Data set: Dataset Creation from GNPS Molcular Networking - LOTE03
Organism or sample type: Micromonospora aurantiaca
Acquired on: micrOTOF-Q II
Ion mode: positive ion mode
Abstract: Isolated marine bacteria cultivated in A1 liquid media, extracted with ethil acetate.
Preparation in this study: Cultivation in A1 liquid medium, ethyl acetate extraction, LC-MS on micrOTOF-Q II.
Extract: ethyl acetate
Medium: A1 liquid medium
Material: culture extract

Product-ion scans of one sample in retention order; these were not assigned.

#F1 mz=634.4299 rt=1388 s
105.070 9
108.083 8
291.243 21
292.254 6
383.114 5
424.326 7
436.335 14
454.358 100
455.367 32
456.378 6
472.368 5
473.205 5
537.466 6
616.385 8
617.441 5
631.467 7
632.370 10
632.646 8

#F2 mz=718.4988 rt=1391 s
291.240 100
292.246 26
294.221 7
309.181 12
313.239 6
332.232 7
425.298 12
426.307 9
427.316 6
428.391 16
429.263 8
430.269 6
431.281 20
432.267 8
603.524 8
637.394 7
705.473 7
716.406 10

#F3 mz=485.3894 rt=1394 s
107.084 31
123.114 18
285.183 14
291.243 100
296.155 15
371.333 19
375.155 12
385.270 17
389.339 85
390.343 58
407.338 30
416.295 14
423.276 15
450.277 23
467.307 12
468.350 14
475.409 15
483.375 69

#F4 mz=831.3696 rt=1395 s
269.116 53
291.238 29
297.155 34
314.110 42
366.200 31
424.174 30
484.197 30
501.242 30
542.367 36
543.334 34
544.309 52
614.261 41
671.286 55
672.293 64
800.327 41
802.349 63
815.586 36
831.376 100

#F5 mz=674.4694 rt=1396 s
263.124 44
291.243 76
323.195 38
359.219 33
367.191 74
379.233 35
409.203 24
425.235 30
483.265 38
484.281 30
512.308 56
517.281 28
526.360 24
599.353 26
655.439 38
657.403 48
671.388 100
672.424 99

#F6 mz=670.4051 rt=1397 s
262.111 24
263.185 3
275.140 4
291.246 7
313.217 5
321.228 3
327.142 3
337.246 3
343.197 3
408.217 3
415.211 3
482.240 4
634.346 3
652.420 4
655.457 3
656.428 4
668.420 4
670.400 100

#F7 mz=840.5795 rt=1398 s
276.099 8
277.217 9
307.784 8
321.294 9
355.257 20
356.260 11
359.171 8
373.290 17
412.267 9
496.222 8
507.269 8
525.326 9
680.606 10
810.342 8
823.603 12
824.554 16
825.572 9
840.573 100

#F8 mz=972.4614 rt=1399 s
99.052 26
288.142 39
289.143 25
299.125 42
303.107 40
304.123 40
365.112 37
497.244 49
498.240 46
610.331 27
837.373 40
838.372 32
868.374 34
944.409 29
955.424 51
956.429 100
957.441 52
958.444 80

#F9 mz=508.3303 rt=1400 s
263.220 46
297.224 62
303.186 45
314.168 49
348.179 45
354.207 48
368.127 46
374.171 57
393.299 60
396.093 46
407.350 46
455.319 90
457.317 52
474.328 54
476.353 68
480.293 62
492.260 52
506.298 100

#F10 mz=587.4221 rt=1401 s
101.057 48
103.047 44
105.069 100
106.078 42
120.040 56
122.070 42
291.253 92
311.279 54
335.211 54
371.236 46
385.228 61
474.325 42
547.307 41
556.360 47
567.406 56
569.378 84
570.499 57
585.355 72

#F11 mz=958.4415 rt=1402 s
100.037 18
321.125 23
349.120 51
350.127 33
462.211 19
463.209 20
497.243 50
498.246 46
610.325 41
611.332 64
612.336 15
737.363 15
738.367 46
755.385 40
756.388 100
757.390 44
941.426 42
942.441 18

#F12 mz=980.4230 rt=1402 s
268.142 11
312.134 40
313.134 21
382.152 15
383.160 10
457.198 13
458.181 13
526.247 13
527.248 18
557.243 11
558.255 13
602.276 17
617.294 12
820.353 11
949.398 13
950.415 24
951.416 12
980.420 100

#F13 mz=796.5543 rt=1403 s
131.084 2
133.086 3
277.216 4
278.212 3
307.157 2
309.203 3
342.325 2
351.269 3
442.274 2
476.248 2
483.375 3
631.203 3
660.381 2
779.517 19
780.524 12
781.334 2
781.540 3
796.552 100

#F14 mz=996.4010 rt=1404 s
284.142 11
311.069 10
328.110 36
329.099 18
345.076 12
473.175 18
474.219 9
491.154 9
542.220 10
618.278 10
657.312 14
659.267 9
762.315 10
789.305 10
793.337 10
966.354 17
980.469 11
996.401 100

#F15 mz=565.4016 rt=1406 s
99.035 14
105.070 100
109.103 13
278.140 42
281.157 11
291.224 15
292.158 16
314.171 12
318.221 13
319.336 11
353.216 15
371.245 18
427.182 13
428.367 14
439.319 14
546.378 11
562.335 14
563.324 24

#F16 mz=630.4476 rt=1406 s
289.147 24
291.246 21
338.276 22
397.251 37
441.312 43
442.355 47
473.238 22
481.350 46
482.343 25
495.323 24
509.354 32
577.403 35
578.422 36
595.407 100
596.435 24
613.398 32
627.436 23
628.340 34

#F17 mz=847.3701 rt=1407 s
101.059 42
107.052 38
271.102 36
299.254 41
343.162 37
355.252 42
370.152 37
371.145 43
383.174 60
399.221 45
425.229 35
467.332 42
484.216 59
555.293 37
678.301 36
688.294 100
817.350 50
818.344 36

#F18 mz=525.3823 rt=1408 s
107.081 1
109.093 1
307.199 1
308.143 1
319.254 1
343.205 1
371.246 2
387.260 1
390.264 1
465.365 3
487.335 1
508.336 3
509.315 1
511.392 2
522.509 1
523.379 22
523.570 1
525.379 100

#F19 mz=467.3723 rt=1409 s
91.048 77
93.066 56
105.072 57
107.089 58
261.172 52
275.188 40
301.189 45
327.297 100
328.164 57
328.296 93
329.284 57
345.257 41
367.295 50
385.303 77
389.338 44
421.297 42
465.189 42
465.309 68

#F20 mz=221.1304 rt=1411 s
91.048 63
103.053 33
104.062 33
105.079 87
106.076 40
107.055 64
108.095 29
115.061 81
116.944 15
117.070 100
122.067 33
131.055 41
133.095 22
136.134 27
137.059 35
145.072 29
161.103 28
165.049 33

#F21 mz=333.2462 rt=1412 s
91.047 23
95.075 10
105.062 15
107.078 25
109.090 7
110.080 7
131.091 11
134.073 9
144.105 7
151.073 8
269.223 15
275.145 10
286.191 13
304.190 17
314.173 18
331.223 17
331.346 9
333.244 100

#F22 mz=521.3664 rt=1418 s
105.076 100
117.097 49
291.196 58
295.210 43
349.265 67
369.274 55
378.217 49
386.267 40
389.368 50
407.344 43
419.273 40
423.267 41
438.244 73
439.243 66
441.340 57
449.240 77
506.290 54
519.328 76

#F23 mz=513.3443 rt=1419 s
91.051 14
93.064 12
105.076 10
275.132 10
305.191 10
327.241 16
335.224 11
343.205 11
353.338 10
355.276 11
370.295 11
441.334 16
477.337 19
494.296 20
495.322 18
496.285 21
497.271 11
511.404 100

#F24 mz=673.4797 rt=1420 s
118.086 4
154.087 4
313.274 4
316.185 5
367.196 8
377.231 12
383.321 8
384.322 9
385.326 3
417.232 6
425.225 3
435.255 5
483.264 4
645.477 10
655.460 40
656.474 18
657.428 5
673.480 100

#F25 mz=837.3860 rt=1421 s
288.141 33
354.257 28
369.114 26
372.258 41
373.271 27
414.251 25
432.182 32
462.239 27
476.264 39
481.216 25
787.335 44
788.359 100
789.338 57
806.389 32
807.386 45
819.362 44
820.400 41
823.575 42

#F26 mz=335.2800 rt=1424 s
94.025 50
105.082 44
106.037 41
107.107 41
123.105 34
133.086 31
274.199 32
278.218 35
284.176 43
291.236 100
301.234 39
302.199 39
318.140 47
318.244 45
319.221 67
320.120 38
333.158 66
333.319 34

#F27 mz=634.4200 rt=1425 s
103.042 9
119.043 6
277.216 11
280.136 7
289.223 9
317.236 9
323.169 11
339.230 6
367.199 6
394.345 6
505.254 10
523.468 8
553.420 6
617.392 20
618.344 9
631.330 8
632.441 13
634.421 100

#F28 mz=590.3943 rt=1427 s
103.046 47
121.072 29
277.212 91
300.124 40
303.229 29
317.201 39
321.236 73
329.195 57
368.185 29
415.237 36
442.311 30
454.253 39
460.312 32
461.246 100
462.267 71
573.358 98
574.361 86
588.499 90

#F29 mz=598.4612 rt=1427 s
99.077 17
115.070 17
309.230 13
335.179 14
346.185 16
349.263 21
375.242 15
411.348 19
449.405 14
459.252 19
465.335 14
522.239 14
545.383 14
581.431 68
582.426 19
583.380 22
596.375 33
598.453 100

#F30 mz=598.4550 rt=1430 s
97.065 13
115.079 16
117.096 16
157.120 32
273.206 15
309.232 22
317.226 16
331.258 17
350.245 13
387.220 14
461.229 14
510.291 18
547.354 15
581.436 59
582.436 36
596.356 18
596.548 16
598.456 100

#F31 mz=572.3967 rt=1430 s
277.204 15
278.141 18
279.146 12
309.197 6
315.173 9
321.245 11
355.280 7
373.275 8
403.225 7
447.251 19
502.299 7
538.318 10
539.320 8
554.397 12
559.390 77
570.314 6
570.471 11
572.396 100

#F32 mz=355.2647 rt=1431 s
105.062 9
109.105 8
117.061 8
259.201 10
265.176 22
266.183 9
277.207 14
293.193 19
294.199 10
295.227 28
301.221 7
319.221 18
335.212 12
336.198 17
337.226 8
338.252 7
353.251 7
355.263 100

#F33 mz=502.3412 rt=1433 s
105.075 14
117.074 13
277.215 49
278.224 14
291.231 11
309.169 27
321.242 19
327.176 17
371.327 13
373.182 100
374.191 28
375.288 13
389.353 12
407.347 22
466.397 14
485.331 28
500.379 18
502.343 81

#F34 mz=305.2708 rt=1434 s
82.068 54
96.086 40
104.054 45
105.093 62
109.065 47
121.078 54
129.105 47
131.083 34
133.098 73
254.275 45
259.150 51
267.170 40
271.200 82
272.233 45
275.106 39
287.226 38
289.204 100
303.180 51

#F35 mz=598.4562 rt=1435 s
117.086 17
291.211 9
309.225 22
335.232 9
343.207 14
361.220 12
367.268 10
390.186 7
411.359 9
425.309 9
547.308 7
565.386 7
579.374 8
581.429 55
581.651 7
582.427 24
583.413 9
598.454 100

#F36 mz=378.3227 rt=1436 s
106.080 23
145.106 22
271.200 81
286.055 28
295.170 42
296.184 31
313.103 38
314.120 22
327.246 20
334.234 24
341.235 24
343.262 100
344.255 31
346.199 36
360.235 19
362.165 34
373.730 24
376.202 66

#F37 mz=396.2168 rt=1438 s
91.050 5
95.099 3
105.083 3
107.093 2
109.098 2
259.164 16
260.174 4
279.231 2
291.203 2
308.148 2
343.231 2
352.223 4
353.238 2
361.285 3
363.191 3
378.208 2
394.336 9
396.218 100

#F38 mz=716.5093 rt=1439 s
101.060 60
105.070 9
275.193 5
283.190 4
309.186 4
333.218 5
367.269 5
374.184 4
396.212 30
397.227 7
418.204 11
419.201 7
596.336 5
699.462 21
700.468 12
713.409 5
714.455 8
716.506 100

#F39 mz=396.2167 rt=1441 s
95.083 2
105.064 2
107.085 2
109.091 1
119.087 2
259.164 16
260.172 5
261.172 1
300.211 1
301.200 1
308.158 2
309.160 1
335.289 1
352.235 5
353.230 2
378.202 1
394.342 3
396.220 100

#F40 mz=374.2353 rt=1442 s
91.050 29
93.067 15
95.083 42
97.064 13
105.070 94
107.086 100
109.097 65
111.084 14
117.070 11
119.085 71
120.045 44
121.101 41
123.090 14
127.078 32
131.084 15
133.103 33
145.105 14
149.132 16

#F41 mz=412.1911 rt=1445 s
103.059 24
105.073 33
133.049 33
272.174 24
275.719 23
311.309 25
324.161 32
327.189 29
342.165 26
349.290 27
352.355 39
361.209 27
376.266 29
379.283 57
395.296 100
396.321 77
410.361 61
410.461 33

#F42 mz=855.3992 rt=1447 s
292.118 22
353.392 18
355.260 27
359.156 27
360.179 25
396.219 75
397.254 18
456.270 18
483.306 19
485.326 19
498.271 30
507.214 17
677.296 18
718.314 30
837.389 28
838.392 100
839.410 39
840.364 19

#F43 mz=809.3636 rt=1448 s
273.143 28
274.177 35
288.141 26
301.166 42
355.260 52
359.201 32
367.220 25
396.216 80
437.274 31
438.269 32
449.230 30
481.240 100
490.233 72
491.225 28
778.380 72
779.365 68
793.541 70
794.527 35

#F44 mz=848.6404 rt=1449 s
117.090 65
292.223 100
292.300 64
300.246 61
310.362 62
331.159 67
349.254 58
390.188 60
395.275 100
396.217 84
397.235 96
447.139 59
463.159 92
465.339 65
477.278 100
832.587 70
833.601 71
848.648 70

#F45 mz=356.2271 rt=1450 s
91.051 3
105.067 2
106.071 2
107.092 2
119.093 2
120.043 2
277.217 4
280.175 2
283.212 2
295.226 5
298.181 26
299.180 4
300.192 2
301.215 4
319.225 6
337.248 2
338.218 5
356.224 100

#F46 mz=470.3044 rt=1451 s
110.082 9
244.175 13
262.180 33
263.180 18
300.193 16
306.252 9
329.292 49
330.298 29
331.282 8
333.250 9
435.349 11
450.307 8
452.289 30
453.345 18
455.281 10
468.294 40
468.484 50
470.307 100

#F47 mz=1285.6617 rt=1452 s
359.163 12
360.174 16
376.158 14
430.208 12
456.236 12
644.255 24
747.342 24
838.371 20
839.424 18
847.364 15
855.410 27
856.405 42
857.405 36
877.403 24
1125.592 22
1126.611 13
1283.663 16
1285.663 100

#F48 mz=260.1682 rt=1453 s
94.072 9
102.048 27
103.046 69
104.053 100
105.066 23
115.053 39
117.063 34
118.070 10
126.041 17
128.050 32
129.063 34
130.079 32
134.056 10
142.067 9
174.122 10
242.151 43
243.174 25
258.170 12

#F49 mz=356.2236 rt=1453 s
91.050 1
105.072 4
107.085 5
119.086 3
120.047 1
121.097 1
132.052 2
280.170 2
298.183 31
299.181 5
319.227 1
320.195 2
338.220 3
356.225 100

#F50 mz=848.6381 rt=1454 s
291.217 17
340.201 15
349.269 45
349.390 16
365.145 20
394.201 21
395.281 15
396.213 20
407.297 28
408.319 28
421.231 37
423.311 16
483.131 15
639.298 28
831.566 21
832.617 74
833.614 32
848.630 100

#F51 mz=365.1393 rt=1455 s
95.089 3
105.063 3
107.064 4
113.076 3
121.104 3
123.083 3
141.126 3
155.070 8
197.041 5
232.156 3
273.176 15
319.195 4
347.240 4
348.196 3
349.283 3
350.322 3
363.196 5
365.140 100

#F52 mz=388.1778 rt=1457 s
95.082 30
105.032 48
107.082 33
287.126 27
295.234 25
299.255 26
312.271 21
341.236 20
342.153 32
352.150 69
353.211 55
355.283 40
369.213 24
369.338 25
370.183 100
371.232 48
372.272 27
386.382 39

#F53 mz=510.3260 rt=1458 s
105.064 38
110.057 72
120.040 48
282.151 23
302.184 26
324.194 22
331.228 22
337.252 87
355.258 100
363.260 24
407.300 22
469.362 33
474.314 91
475.313 35
492.302 24
507.371 22
508.293 27
508.432 58

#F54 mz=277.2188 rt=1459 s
91.039 88
96.045 80
103.057 100
104.057 63
105.051 58
114.121 34
121.058 56
121.120 85
125.128 88
154.062 49
169.186 29
242.125 83
258.196 73
259.174 59
260.159 59

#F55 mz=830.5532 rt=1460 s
292.112 42
293.095 36
301.150 34
355.054 36
396.221 53
397.281 76
398.183 49
421.241 36
433.256 42
434.253 41
457.301 45
458.294 55
475.268 39
476.250 40
477.246 45
603.402 35
813.528 68
815.523 100

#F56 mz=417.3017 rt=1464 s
103.052 8
107.081 11
272.167 15
275.194 10
277.224 13
282.155 11
283.261 47
284.266 15
295.237 20
335.211 10
357.280 100
358.290 28
359.278 12
362.701 7
365.317 22
374.386 8
397.287 18
415.369 15

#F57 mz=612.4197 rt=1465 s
271.169 6
291.229 17
292.149 7
317.206 100
318.208 15
319.217 7
335.239 9
377.328 8
393.249 5
397.256 5
548.303 5
549.286 7
559.390 12
581.368 5
593.322 6
609.403 7
610.433 16
610.638 6

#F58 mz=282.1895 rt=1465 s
77.888 25
85.042 18
95.079 40
97.103 21
104.050 20
115.056 64
117.069 32
131.082 28
150.029 30
155.086 26
166.057 29
168.088 26
196.103 41
254.183 100
255.190 27
258.076 19
265.203 25
266.297 18

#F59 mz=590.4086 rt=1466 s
267.068 22
291.232 60
292.239 30
296.137 27
317.212 35
335.260 62
344.225 22
353.211 35
371.366 20
404.262 24
427.340 20
429.235 22
457.292 100
547.334 20
573.374 32
587.355 23
588.345 44
588.482 56

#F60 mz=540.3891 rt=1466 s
259.139 1
290.116 1
315.182 4
317.208 2
357.327 2
359.180 2
384.201 4
426.266 2
440.254 2
508.295 2
510.292 1
524.352 14
525.392 3
526.363 2
537.625 1
538.346 3
538.457 2
540.384 100

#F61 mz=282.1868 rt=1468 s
103.057 1
109.102 1
130.063 7
131.072 1
143.085 1
154.063 1
156.096 1
167.079 2
168.089 2
170.065 1
254.197 2
266.141 1
280.160 1
282.186 100

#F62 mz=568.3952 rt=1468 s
89.059 28
131.079 27
259.138 28
260.152 35
263.179 27
273.211 28
282.190 29
287.186 26
290.690 28
291.224 100
295.239 50
384.180 34
399.186 31
433.270 33
494.074 28
565.383 27
566.405 53
568.395 64

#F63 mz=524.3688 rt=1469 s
123.080 45
291.246 41
309.281 39
371.190 36
389.268 69
393.263 58
406.301 41
410.315 46
449.223 40
459.311 51
473.352 46
484.358 36
506.248 50
508.324 63
509.415 36
521.513 39
522.338 100
522.526 44

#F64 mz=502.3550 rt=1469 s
91.051 41
107.071 28
281.214 23
289.218 32
291.228 23
292.233 23
295.166 30
327.216 26
342.157 25
349.131 25
353.329 30
362.314 23
375.219 27
466.350 30
482.314 23
484.334 44
485.373 23
500.297 100

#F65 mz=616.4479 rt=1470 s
95.078 23
107.085 37
277.211 44
284.109 23
289.097 27
291.192 32
317.207 27
321.245 99
327.206 24
353.207 22
407.294 37
478.307 26
491.294 27
579.392 39
602.367 23
603.431 66
613.339 100
614.383 62

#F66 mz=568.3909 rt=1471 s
121.066 29
291.229 100
292.157 34
297.178 30
335.239 21
353.236 25
357.147 23
385.233 34
397.239 28
410.140 20
432.277 40
433.233 22
439.368 25
518.300 25
549.296 22
552.467 38
565.463 26
566.395 49

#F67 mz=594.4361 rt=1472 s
117.088 22
121.063 18
283.174 31
291.226 39
293.235 18
321.233 54
341.223 32
355.257 22
385.164 22
407.304 38
417.259 19
438.279 22
441.302 26
442.317 19
447.234 20
577.399 24
579.317 18
592.496 100

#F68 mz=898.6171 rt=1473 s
127.091 100
181.099 72
260.189 82
328.218 86
387.178 98
400.309 68
423.312 68
436.262 67
441.294 72
450.314 75
473.264 68
497.418 67
509.114 68
525.228 68
526.434 84
623.457 68
631.366 75
882.760 75

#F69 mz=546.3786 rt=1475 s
272.157 34
273.218 36
291.235 100
292.232 58
295.235 28
317.228 25
335.130 74
374.196 25
403.242 34
454.418 30
508.408 35
512.295 36
528.355 24
529.369 30
530.331 42
543.357 56
543.492 28
544.336 44

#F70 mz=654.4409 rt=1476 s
133.087 12
279.194 14
289.175 11
343.206 11
357.267 47
358.285 14
359.286 11
385.224 18
386.233 13
453.270 12
518.263 12
537.485 23
637.422 100
638.431 53
639.458 12
651.477 21
652.408 12
654.439 45

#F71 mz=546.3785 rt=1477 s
91.055 23
107.075 17
121.066 35
291.232 100
292.226 20
309.201 23
311.287 23
335.263 36
349.215 14
353.212 15
355.261 25
401.338 15
503.313 19
526.361 17
527.359 23
543.317 31
543.475 14
544.375 36

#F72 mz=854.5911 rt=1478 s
92.044 24
299.158 26
316.175 34
327.141 24
377.227 23
423.311 25
424.324 29
430.196 25
481.338 30
497.247 29
543.323 25
837.358 48
837.579 30
838.403 100
838.591 59
839.403 31
839.605 39
854.598 59

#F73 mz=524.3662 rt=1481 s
91.047 13
117.091 15
121.066 22
273.228 12
279.152 15
291.229 100
292.230 32
299.184 14
317.247 26
327.197 13
335.256 25
385.210 15
395.270 15
397.249 17
435.310 43
436.322 13
503.304 16
522.386 79

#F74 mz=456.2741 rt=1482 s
270.148 100
271.148 20
282.105 4
284.237 5
305.255 5
314.126 5
317.188 5
319.226 26
320.244 5
395.287 5
401.314 6
403.310 5
423.333 6
437.386 5
438.266 14
439.305 6
440.295 7
454.434 7
